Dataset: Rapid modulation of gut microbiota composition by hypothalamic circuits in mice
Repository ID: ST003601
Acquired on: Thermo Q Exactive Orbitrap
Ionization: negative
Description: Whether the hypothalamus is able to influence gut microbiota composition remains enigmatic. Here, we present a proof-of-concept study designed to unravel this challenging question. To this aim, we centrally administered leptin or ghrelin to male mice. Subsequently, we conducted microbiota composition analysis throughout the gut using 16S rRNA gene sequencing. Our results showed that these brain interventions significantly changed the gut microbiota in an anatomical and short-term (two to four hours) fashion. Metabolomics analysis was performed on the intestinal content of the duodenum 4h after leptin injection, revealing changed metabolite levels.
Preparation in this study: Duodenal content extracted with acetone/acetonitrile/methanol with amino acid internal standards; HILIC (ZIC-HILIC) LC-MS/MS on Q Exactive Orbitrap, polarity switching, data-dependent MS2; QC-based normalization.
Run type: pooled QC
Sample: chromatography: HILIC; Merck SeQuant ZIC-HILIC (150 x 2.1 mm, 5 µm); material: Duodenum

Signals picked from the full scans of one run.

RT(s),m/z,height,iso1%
788,233.0782,2.1e5,-
788,159.9730,1.3e5,-
788,102.9577,8.3e4,-
788,228.9826,7.4e4,-
788,103.0048,6.9e4,-
788,210.9696,5.8e4,-
788,116.9085,4.7e4,-
788,174.0029,3.9e4,-
788,194.9249,3.5e4,-
788,201.0024,3.3e4,-
791,134.8663,3.2e5,-
791,268.0786,1.4e5,-
791,254.0153,1.2e5,-
791,197.9638,6.6e4,-
791,237.9503,5.4e4,-
791,107.9951,4.7e4,-
791,156.9263,3.6e4,-
794,68.9958,4.4e5,-
794,246.1095,3.8e5,-
794,202.0842,1.8e5,-
794,116.9299,1.3e5,-
794,130.9585,1.0e5,-
794,321.0876,8.5e4,-
794,187.8619,5.4e4,-
797,180.9740,1.9e5,-
797,169.0516,1.1e5,-
797,236.9535,5.7e4,-
797,189.8587,5.3e4,-
797,118.9053,5.2e4,-
797,267.9526,4.8e4,-
797,334.1257,4.2e4,-
797,82.9466,3.6e4,-
800,258.0383,1.7e5,-
800,91.0117,1.3e5,-
800,317.1101,1.2e5,-
800,229.0047,1.1e5,-
800,306.1309,9.5e4,-
800,92.0106,8.7e4,-
800,390.1631,6.4e4,-
800,88.0411,4.9e4,-
800,244.9855,4.2e4,-
800,327.2338,2.6e4,-
804,289.0157,2.7e4,-
804,666.1626,2.7e4,-
807,273.0200,4.2e5,-
807,333.0595,2.1e5,-
807,354.0727,1.7e5,-
807,294.0693,1.1e5,-
807,627.1936,1.1e5,-
807,90.9855,7.8e4,-
810,370.0887,4.4e5,16
810,317.0102,3.1e5,-
810,319.0910,3.0e5,-
810,292.0719,2.5e5,-
810,75.5269,1.8e5,-
810,78.9582,1.2e5,-
810,255.0098,6.3e4,-
810,259.0046,4.4e4,-
810,143.0724,3.6e4,-
810,208.0548,3.0e4,-
813,296.9815,2.7e5,-
813,388.0285,4.4e4,-
813,125.0258,2.1e4,-
816,126.0321,2.4e5,-
816,133.0207,1.2e5,-
816,138.9860,8.8e4,-
816,303.1308,8.4e4,-
816,438.0755,6.4e4,-
816,371.2667,5.7e4,-
820,606.0739,5.6e5,26
820,262.1042,2.3e5,-
820,232.0940,2.0e5,-
820,228.9827,7.2e4,-
820,159.9663,7.1e4,-
820,194.0831,3.1e4,-
820,129.0400,2.8e4,-
820,127.0415,2.5e4,-
823,273.1202,4.2e5,-
823,68.9958,4.2e5,-
823,90.9819,2.6e5,-
823,254.0153,8.9e4,-
823,133.0210,8.5e4,-
823,96.0099,7.1e4,-
823,319.1260,6.1e4,-
823,423.2751,2.5e4,-
823,166.0155,2.0e4,-
826,218.0786,2.8e5,-
826,540.0521,7.4e4,-
826,114.0208,4.0e4,-
826,221.9032,3.3e4,-
829,259.1044,3.2e5,-
829,138.8613,4.2e4,-
829,129.9376,2.8e4,-
832,136.8644,1.8e5,-
832,187.9425,1.8e5,-
832,435.2362,7.8e4,-
832,322.0444,7.5e4,-
832,289.1152,5.3e4,-
832,143.0361,4.0e4,-
832,188.9337,3.9e4,-
